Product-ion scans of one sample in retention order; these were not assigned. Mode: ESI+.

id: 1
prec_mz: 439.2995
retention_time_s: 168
x: [70.067, 98.064, 116.069, 120.084, 126.059, 129.101, 137.074, 167.160, 169.130, 172.093, 183.149, 184.080, 184.141, 185.081, 192.110, 195.112, 211.143, 216.095, 217.132, 218.133, 219.095, 226.154, 229.158, 230.156, 245.130, 255.150, 264.178, 274.101, 279.137, 293.164, 308.206, 326.209, 327.208, 334.737, 389.213, 429.209]
rel_int: [4, 8, 10, 4, 14, 6, 6, 7, 4, 4, 25, 4, 4, 5, 4, 4, 27, 4, 7, 5, 4, 14, 100, 18, 4, 4, 5, 5, 7, 4, 4, 80, 10, 5, 5, 5]

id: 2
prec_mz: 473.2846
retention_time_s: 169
x: [70.065, 120.084, 130.098, 156.079, 166.085, 181.097, 183.144, 196.071, 197.057, 201.128, 202.133, 211.083, 215.143, 217.136, 218.136, 222.153, 226.122, 229.007, 229.155, 230.153, 231.173, 232.075, 233.160, 245.128, 247.053, 263.140, 296.173, 315.160, 326.198, 326.750, 344.120, 354.172, 360.189, 376.230, 377.220, 409.165]
rel_int: [11, 5, 5, 4, 4, 4, 5, 5, 5, 4, 4, 4, 5, 50, 7, 5, 5, 4, 100, 7, 3, 3, 5, 20, 5, 4, 4, 5, 4, 6, 3, 5, 3, 4, 8, 4]

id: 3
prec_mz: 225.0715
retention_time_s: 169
x: [102.036, 146.060, 152.049, 153.050, 154.042, 170.059, 171.058, 178.039, 179.063, 180.066, 197.075, 207.058, 209.060, 225.069]
rel_int: [8, 3, 9, 3, 3, 4, 11, 3, 100, 20, 5, 40, 4, 10]

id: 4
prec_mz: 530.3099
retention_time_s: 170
x: [70.067, 120.083, 127.089, 155.084, 183.150, 217.135, 229.158, 230.160, 284.141, 302.153]
rel_int: [4, 4, 19, 28, 3, 3, 100, 10, 5, 4]

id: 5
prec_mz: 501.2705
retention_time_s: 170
x: [70.070, 86.097, 120.084, 127.086, 133.066, 136.075, 155.084, 183.152, 184.083, 184.155, 188.136, 211.145, 213.088, 214.091, 217.135, 230.116, 231.118, 233.131, 234.135, 240.171, 245.134, 252.139, 253.139, 261.127, 262.132, 274.157, 301.191, 329.183, 337.229, 338.229, 362.180, 365.220, 408.200, 415.196, 476.253, 484.298]
rel_int: [13, 7, 16, 9, 4, 12, 28, 13, 5, 7, 5, 5, 21, 5, 18, 100, 13, 9, 7, 10, 14, 15, 4, 24, 5, 5, 16, 10, 35, 10, 4, 10, 10, 7, 5, 5]

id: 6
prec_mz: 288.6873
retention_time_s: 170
x: [69.071, 70.065, 71.066, 83.065, 84.079, 92.056, 93.043, 101.021, 110.073, 116.073, 123.071, 125.108, 126.023, 138.061, 146.060, 151.125, 160.037, 166.059, 169.104, 175.066, 178.134, 179.144, 183.153, 189.127, 206.130, 212.150, 213.098, 223.156, 224.158, 227.168, 229.171, 234.157, 239.079, 251.158, 271.186, 279.062]
rel_int: [6, 8, 6, 7, 5, 6, 11, 5, 74, 20, 6, 5, 8, 6, 7, 8, 7, 11, 10, 5, 100, 8, 5, 8, 28, 6, 5, 36, 8, 5, 7, 6, 6, 15, 5, 5]

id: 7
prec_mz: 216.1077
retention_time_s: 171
x: [144.053, 146.060, 154.065, 156.082, 159.074, 160.077, 162.056, 170.066, 171.070, 172.075, 173.076, 175.066, 182.095, 183.071, 184.079, 186.061, 196.071, 198.093, 199.097, 216.110]
rel_int: [4, 5, 4, 3, 10, 4, 11, 11, 7, 49, 3, 6, 11, 26, 12, 4, 5, 100, 17, 11]

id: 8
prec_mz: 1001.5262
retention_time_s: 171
x: [120.084, 136.075, 155.082, 183.153, 217.130, 229.157, 230.115, 231.120, 233.131, 240.174, 245.134, 252.136, 261.129, 262.127, 268.166, 318.140, 329.191, 337.222, 338.229, 365.222, 366.228, 399.201, 408.193, 484.285, 500.283, 505.258, 512.282, 530.305, 594.326, 595.328, 596.330, 741.399, 744.416, 745.425, 772.397, 773.406]
rel_int: [7, 8, 17, 20, 10, 14, 100, 10, 29, 10, 20, 13, 23, 8, 8, 7, 11, 81, 18, 96, 13, 10, 10, 16, 11, 10, 8, 7, 65, 15, 10, 11, 18, 7, 13, 14]

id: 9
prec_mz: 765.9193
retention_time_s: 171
x: [70.066, 120.082, 127.085, 155.083, 183.152, 184.155, 229.156, 230.155, 233.140, 252.136, 261.124, 284.136, 302.155, 303.155, 337.229, 338.233, 365.217, 366.224, 376.228, 399.202, 401.210, 484.295, 530.298, 531.303, 594.326, 595.334]
rel_int: [4, 6, 7, 23, 4, 3, 100, 14, 3, 5, 4, 6, 11, 3, 14, 3, 14, 3, 8, 5, 3, 4, 13, 5, 8, 6]

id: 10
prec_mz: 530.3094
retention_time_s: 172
x: [70.066, 120.084, 127.089, 155.083, 183.150, 229.158, 230.159, 284.140, 302.152]
rel_int: [4, 4, 25, 31, 3, 100, 13, 8, 4]

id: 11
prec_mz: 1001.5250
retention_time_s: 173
x: [155.080, 183.150, 211.151, 213.107, 217.139, 229.159, 230.115, 231.116, 233.129, 245.126, 252.143, 261.131, 308.195, 329.183, 337.225, 338.231, 365.221, 390.186, 399.199, 462.269, 476.254, 477.251, 505.249, 512.290, 528.285, 578.131, 594.324, 595.327, 659.306, 704.158, 741.391, 763.756, 772.405, 773.404, 839.417, 1001.512]
rel_int: [19, 22, 9, 8, 9, 30, 61, 9, 35, 14, 16, 11, 9, 12, 100, 26, 88, 10, 9, 10, 13, 10, 13, 21, 9, 9, 82, 14, 10, 9, 10, 10, 24, 9, 11, 44]

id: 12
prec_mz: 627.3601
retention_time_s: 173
x: [127.091, 151.094, 155.080, 183.152, 188.042, 188.142, 197.127, 211.144, 217.135, 229.156, 230.159, 245.130, 252.135, 253.148, 254.112, 263.122, 275.062, 276.142, 284.160, 286.173, 287.188, 324.232, 326.221, 337.234, 342.207, 360.189, 365.223, 382.188, 383.229, 384.236, 384.747, 385.242, 399.203, 439.197, 484.293, 512.283]
rel_int: [9, 9, 20, 22, 8, 8, 12, 10, 22, 66, 14, 8, 9, 8, 9, 11, 8, 9, 9, 17, 10, 8, 10, 18, 10, 11, 32, 8, 100, 21, 9, 9, 9, 9, 36, 13]

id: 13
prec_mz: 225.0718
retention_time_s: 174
x: [152.053, 171.055, 179.061, 180.063, 181.080, 196.086, 197.076, 207.059, 208.062]
rel_int: [5, 5, 100, 23, 9, 5, 5, 34, 7]

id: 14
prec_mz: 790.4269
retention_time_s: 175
x: [70.070, 119.052, 120.081, 127.087, 136.090, 155.082, 167.088, 172.110, 179.223, 217.132, 229.158, 230.159, 233.131, 252.137, 261.124, 262.151, 263.123, 270.142, 286.180, 287.192, 318.146, 321.140, 322.055, 337.222, 363.165, 383.232, 384.229, 399.199, 414.131, 443.254, 449.773, 502.680, 505.242, 530.307, 553.254, 790.423]
rel_int: [9, 7, 12, 9, 7, 20, 8, 7, 9, 9, 63, 15, 13, 8, 32, 8, 7, 10, 49, 7, 18, 8, 8, 11, 9, 100, 17, 8, 8, 8, 8, 11, 17, 8, 9, 21]

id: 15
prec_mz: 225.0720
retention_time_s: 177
x: [152.050, 153.047, 170.058, 171.058, 179.062, 180.064, 181.070, 187.072, 197.072, 198.075, 207.058, 208.059, 225.071]
rel_int: [12, 7, 8, 6, 100, 21, 4, 3, 7, 3, 61, 6, 9]

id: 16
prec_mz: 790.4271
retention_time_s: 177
x: [70.065, 120.081, 126.058, 127.098, 136.078, 155.081, 217.139, 229.157, 230.159, 233.128, 234.134, 240.170, 245.122, 252.127, 261.124, 286.180, 287.176, 294.171, 326.197, 337.231, 342.181, 362.190, 365.224, 383.230, 384.230, 385.221, 391.187, 408.200, 409.211, 418.918, 505.255, 506.269, 530.293, 562.276, 563.271, 790.420]
rel_int: [3, 13, 4, 3, 7, 9, 6, 53, 10, 18, 7, 5, 8, 6, 26, 20, 6, 4, 4, 5, 7, 4, 8, 100, 20, 3, 5, 10, 4, 4, 9, 4, 24, 7, 4, 21]

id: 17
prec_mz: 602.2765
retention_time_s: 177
x: [70.065, 86.101, 104.061, 116.071, 155.093, 167.080, 168.089, 169.080, 211.145, 212.112, 215.080, 217.136, 218.138, 229.164, 243.085, 245.129, 246.130, 249.097, 257.094, 263.140, 273.078, 309.146, 312.140, 313.162, 325.059, 337.027, 340.137, 341.136, 342.130, 360.189, 361.200, 397.173, 412.201, 428.681, 451.194, 492.231]
rel_int: [6, 5, 5, 20, 7, 15, 9, 5, 6, 5, 12, 100, 18, 17, 9, 48, 12, 5, 9, 12, 5, 7, 5, 5, 6, 6, 21, 8, 6, 8, 7, 6, 5, 7, 6, 6]

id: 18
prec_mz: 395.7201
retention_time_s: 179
x: [70.066, 86.094, 98.058, 119.049, 120.084, 121.085, 127.080, 136.077, 137.078, 155.079, 159.087, 171.100, 173.090, 183.148, 196.097, 217.134, 218.142, 229.158, 233.127, 234.126, 243.107, 244.100, 245.129, 246.137, 253.137, 255.149, 261.124, 262.129, 289.009, 290.151, 295.164, 302.155, 303.168, 329.162, 349.032, 386.210]
rel_int: [98, 12, 11, 18, 65, 17, 16, 35, 15, 28, 12, 20, 14, 11, 13, 100, 18, 42, 74, 11, 12, 13, 78, 11, 14, 12, 82, 16, 11, 13, 15, 28, 11, 12, 11, 14]

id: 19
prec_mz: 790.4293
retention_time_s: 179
x: [120.081, 127.085, 136.076, 155.081, 156.084, 217.135, 229.155, 230.163, 231.153, 233.130, 245.127, 252.135, 261.126, 262.128, 286.176, 287.182, 302.153, 337.218, 383.230, 384.232, 390.182, 399.203, 408.190, 530.297, 531.299, 562.272, 627.351]
rel_int: [4, 6, 11, 9, 3, 12, 64, 6, 3, 13, 7, 7, 18, 5, 22, 8, 6, 3, 100, 17, 4, 4, 11, 13, 6, 6, 3]

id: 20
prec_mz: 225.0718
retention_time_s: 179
x: [152.053, 170.062, 178.029, 179.062, 180.065, 197.072, 207.059, 208.060, 225.068]
rel_int: [11, 9, 4, 100, 20, 6, 22, 17, 7]

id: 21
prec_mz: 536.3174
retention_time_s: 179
x: [120.084, 132.105, 140.143, 183.118, 187.101, 188.085, 195.108, 201.860, 211.083, 218.142, 227.158, 229.156, 230.160, 241.089, 244.172, 245.119, 263.142, 271.185, 275.136, 303.146, 311.257, 318.165, 324.231, 326.210, 327.212, 328.203, 351.143, 369.141, 425.690, 441.229, 446.305, 488.282, 491.142, 507.378, 517.087]
rel_int: [7, 6, 8, 10, 6, 7, 11, 7, 8, 10, 4, 69, 6, 6, 5, 5, 7, 9, 7, 5, 6, 6, 5, 100, 5, 5, 5, 5, 5, 6, 4, 6, 5, 5, 4]

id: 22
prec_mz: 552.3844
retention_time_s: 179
x: [70.066, 86.095, 98.058, 133.980, 136.077, 155.080, 167.080, 167.162, 183.152, 184.074, 184.162, 187.177, 197.089, 200.071, 211.146, 212.146, 213.097, 224.147, 227.091, 229.156, 230.151, 231.122, 239.136, 245.139, 251.154, 275.781, 306.217, 311.133, 333.141, 337.237, 340.205, 342.242, 354.148, 392.145, 426.730, 498.202]
rel_int: [20, 16, 8, 5, 9, 5, 5, 5, 41, 6, 5, 5, 6, 6, 94, 7, 6, 6, 6, 100, 18, 5, 8, 5, 5, 6, 6, 5, 5, 5, 5, 6, 6, 5, 5, 6]

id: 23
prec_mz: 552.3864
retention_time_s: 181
x: [181.156, 183.149, 184.150, 211.145, 212.147, 213.162, 228.274, 229.156, 230.155, 244.132, 248.142, 296.230, 306.224, 322.180, 324.232, 325.219, 342.235, 344.237, 421.288]
rel_int: [3, 22, 4, 49, 6, 3, 3, 100, 6, 3, 4, 8, 6, 4, 11, 4, 5, 4, 4]

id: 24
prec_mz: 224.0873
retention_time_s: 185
x: [152.055, 153.049, 171.062, 179.062, 180.064, 181.075, 197.077, 207.059, 208.059]
rel_int: [8, 7, 3, 100, 17, 4, 6, 38, 6]

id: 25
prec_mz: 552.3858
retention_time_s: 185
x: [70.067, 86.089, 126.058, 173.098, 183.151, 184.118, 198.129, 211.144, 212.159, 229.155, 230.168, 231.095, 254.132, 306.222, 324.227, 389.349, 533.228]
rel_int: [5, 4, 3, 3, 19, 4, 3, 48, 5, 100, 3, 3, 4, 5, 5, 4, 3]

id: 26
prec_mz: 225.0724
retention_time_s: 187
x: [120.046, 129.053, 130.048, 139.013, 148.131, 149.033, 150.038, 152.054, 153.049, 156.062, 170.062, 171.058, 178.034, 179.063, 180.061, 181.077, 195.054, 197.076, 207.057, 208.054]
rel_int: [5, 3, 3, 3, 3, 3, 6, 8, 5, 3, 3, 14, 17, 100, 17, 4, 4, 6, 35, 12]

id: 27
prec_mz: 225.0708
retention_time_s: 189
x: [92.050, 120.047, 130.047, 150.045, 152.048, 153.046, 165.067, 170.059, 178.032, 179.063, 180.063, 181.076, 187.788, 207.058, 208.062, 223.017]
rel_int: [3, 12, 5, 5, 8, 13, 4, 7, 15, 100, 13, 4, 4, 28, 7, 3]

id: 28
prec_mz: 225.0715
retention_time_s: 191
x: [120.048, 130.091, 152.051, 153.047, 170.067, 178.035, 179.062, 180.065, 207.058, 208.057, 225.068]
rel_int: [6, 3, 7, 7, 4, 4, 100, 27, 37, 10, 15]

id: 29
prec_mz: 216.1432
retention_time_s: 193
x: [116.053, 130.062, 158.062, 159.068, 172.079, 184.077, 186.062, 216.141]
rel_int: [4, 12, 15, 49, 7, 13, 10, 100]

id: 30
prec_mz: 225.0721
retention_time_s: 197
x: [152.051, 153.047, 171.058, 179.062, 180.063, 181.069, 197.071, 198.074, 207.057, 208.057]
rel_int: [5, 7, 5, 100, 16, 4, 18, 4, 38, 10]

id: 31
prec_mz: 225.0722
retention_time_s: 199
x: [152.052, 153.046, 171.062, 179.062, 180.064, 197.074, 207.058, 208.061]
rel_int: [12, 6, 4, 100, 13, 11, 37, 6]

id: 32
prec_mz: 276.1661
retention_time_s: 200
x: [111.081, 130.055, 132.083, 145.068, 146.060, 147.060, 149.025, 157.107, 159.065, 160.054, 162.058, 174.060, 175.065, 176.071, 178.056, 179.975, 180.060, 182.110, 184.077, 184.969, 186.058, 188.068, 196.071, 198.091, 199.090, 200.099, 202.079, 216.114, 218.171, 229.055, 230.176, 258.150, 259.152, 273.198, 274.187]
rel_int: [6, 7, 8, 7, 9, 11, 12, 8, 32, 6, 24, 20, 100, 11, 13, 9, 11, 6, 9, 8, 15, 11, 9, 16, 10, 12, 21, 8, 11, 10, 6, 66, 19, 8, 14]

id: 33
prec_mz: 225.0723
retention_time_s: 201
x: [152.051, 153.048, 170.059, 179.062, 180.065, 197.072, 207.057, 208.061]
rel_int: [11, 4, 3, 100, 11, 6, 31, 5]

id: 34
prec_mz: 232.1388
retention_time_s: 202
x: [91.050, 116.053, 117.078, 118.074, 120.042, 132.076, 137.067, 143.079, 144.046, 145.057, 146.065, 147.071, 158.067, 158.980, 159.070, 160.065, 161.069, 162.054, 163.075, 172.075, 173.090, 175.062, 176.068, 186.093, 187.098, 215.122, 230.126, 230.234, 232.136]
rel_int: [4, 12, 7, 4, 11, 4, 6, 6, 19, 5, 8, 12, 16, 4, 100, 10, 4, 35, 4, 36, 11, 33, 16, 43, 9, 8, 4, 4, 72]

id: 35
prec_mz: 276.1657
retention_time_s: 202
x: [103.050, 123.113, 130.069, 132.046, 145.052, 146.063, 147.074, 156.080, 158.062, 159.066, 160.074, 161.066, 162.051, 172.077, 173.076, 175.065, 176.066, 178.048, 179.061, 184.071, 185.085, 186.059, 188.070, 197.081, 198.098, 201.074, 202.084, 206.085, 212.110, 215.131, 216.142, 240.145, 258.150, 259.153, 261.089, 274.175]
rel_int: [5, 5, 11, 8, 8, 6, 7, 5, 12, 13, 19, 6, 5, 19, 5, 61, 14, 7, 16, 7, 9, 9, 5, 5, 23, 9, 9, 6, 6, 5, 5, 5, 100, 9, 5, 15]

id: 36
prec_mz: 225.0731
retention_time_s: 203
x: [152.051, 170.061, 171.057, 179.062, 180.064, 197.073, 207.058, 208.060]
rel_int: [10, 4, 3, 100, 13, 6, 36, 4]

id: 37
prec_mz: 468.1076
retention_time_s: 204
x: [133.081, 140.982, 159.071, 163.108, 172.076, 199.153, 207.054, 212.149, 225.064, 227.076, 242.164, 243.058, 244.139, 245.145, 246.148, 247.051, 247.287, 253.044, 260.173, 262.047, 273.054, 276.162, 291.072, 312.720, 337.249, 350.117, 385.146, 392.095, 412.300, 413.275]
rel_int: [7, 7, 10, 5, 8, 8, 22, 5, 7, 5, 5, 5, 14, 12, 7, 100, 3, 24, 8, 6, 13, 5, 6, 7, 5, 6, 5, 9, 7, 6]

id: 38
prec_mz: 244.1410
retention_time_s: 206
x: [79.054, 104.048, 128.049, 130.065, 132.048, 144.051, 145.052, 146.060, 147.069, 155.081, 156.087, 158.059, 159.069, 160.081, 162.054, 171.075, 172.077, 173.081, 174.052, 175.065, 176.069, 183.078, 184.083, 186.090, 188.071, 189.083, 196.075, 197.086, 198.096, 199.092, 210.093, 212.111, 213.111, 216.102, 217.103, 226.125]
rel_int: [9, 9, 7, 9, 13, 12, 8, 58, 19, 9, 9, 88, 100, 10, 44, 7, 57, 25, 21, 46, 16, 13, 26, 15, 19, 12, 12, 19, 16, 9, 12, 38, 8, 14, 8, 8]

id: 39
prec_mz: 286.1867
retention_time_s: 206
x: [112.003, 130.069, 145.052, 146.067, 156.039, 158.062, 159.066, 160.072, 172.078, 173.090, 175.062, 177.079, 184.075, 186.064, 189.080, 190.031, 194.094, 196.079, 198.102, 199.099, 201.092, 202.096, 210.093, 212.107, 213.116, 223.084, 223.999, 226.084, 226.161, 240.145, 258.193, 268.150, 269.174, 270.184, 271.196, 286.185]
rel_int: [13, 10, 25, 20, 12, 14, 27, 9, 85, 8, 20, 12, 59, 29, 8, 10, 10, 9, 23, 11, 8, 10, 10, 11, 21, 7, 11, 13, 10, 19, 11, 10, 8, 31, 9, 100]

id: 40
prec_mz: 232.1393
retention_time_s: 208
x: [130.069, 133.054, 146.060, 147.066, 156.086, 159.071, 163.067, 174.047, 175.063, 176.067, 177.074, 188.075, 189.074, 190.083, 213.116, 230.142, 232.136]
rel_int: [3, 4, 17, 9, 3, 3, 2, 3, 74, 8, 3, 6, 3, 2, 2, 4, 100]

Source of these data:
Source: Pseudomonas aeruginosa
Acquired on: microTOF LC
Strain: PA14
Extract: ethyl acetate/methanol
Genotype: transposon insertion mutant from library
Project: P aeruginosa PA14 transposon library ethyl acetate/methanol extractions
